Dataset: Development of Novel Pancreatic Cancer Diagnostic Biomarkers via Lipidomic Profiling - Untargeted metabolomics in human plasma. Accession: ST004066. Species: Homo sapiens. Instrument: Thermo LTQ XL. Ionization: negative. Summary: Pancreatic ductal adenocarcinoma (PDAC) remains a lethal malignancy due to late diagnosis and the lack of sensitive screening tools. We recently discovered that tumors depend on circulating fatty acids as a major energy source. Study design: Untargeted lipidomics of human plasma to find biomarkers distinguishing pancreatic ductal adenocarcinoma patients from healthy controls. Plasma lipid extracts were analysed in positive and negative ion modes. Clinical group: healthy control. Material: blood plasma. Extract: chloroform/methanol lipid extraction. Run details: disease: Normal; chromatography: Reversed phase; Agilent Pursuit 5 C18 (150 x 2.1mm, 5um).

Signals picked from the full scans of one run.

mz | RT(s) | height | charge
267.1 | 150 | 3.0e5 | -
265.1 | 160 | 6.1e5 | 1
297.2 | 162 | 8.4e4 | -
164.9 | 166 | 5.1e4 | -
103.0 | 166 | 3.7e5 | -
213.0 | 166 | 1.9e5 | -
105.0 | 166 | 1.3e5 | -
169.0 | 166 | 1.2e5 | -
170.9 | 166 | 8.1e4 | -
89.0 | 166 | 7.9e4 | -
393.0 | 166 | 6.8e4 | -
129.1 | 166 | 6.5e4 | -
228.9 | 171 | 4.2e4 | -
175.0 | 176 | 5.5e4 | -
311.2 | 179 | 3.2e5 | -
238.9 | 181 | 6.5e4 | -
391.3 | 188 | 3.2e6 | 1
449.3 | 188 | 1.5e5 | -
459.3 | 188 | 1.1e5 | -
427.3 | 189 | 2.1e6 | 1
429.3 | 189 | 6.8e5 | 1
325.2 | 193 | 3.9e5 | 1
293.2 | 194 | 4.8e5 | -
170.9 | 194 | 6.8e4 | -
315.0 | 196 | 6.2e4 | -
250.1 | 196 | 4.8e5 | 1
376.2 | 197 | 9.1e4 | -
311.2 | 199 | 9.0e4 | -
175.0 | 199 | 4.5e4 | -
313.1 | 202 | 2.5e5 | -
323.2 | 202 | 1.1e5 | -
315.1 | 202 | 9.6e4 | -
339.2 | 205 | 4.0e5 | 1
113.0 | 205 | 6.1e5 | -
181.0 | 205 | 1.1e5 | -
105.0 | 205 | 9.6e4 | -
238.9 | 205 | 9.4e4 | -
92.9 | 205 | 4.8e4 | -
316.9 | 209 | 3.5e4 | -
249.0 | 212 | 9.1e4 | -
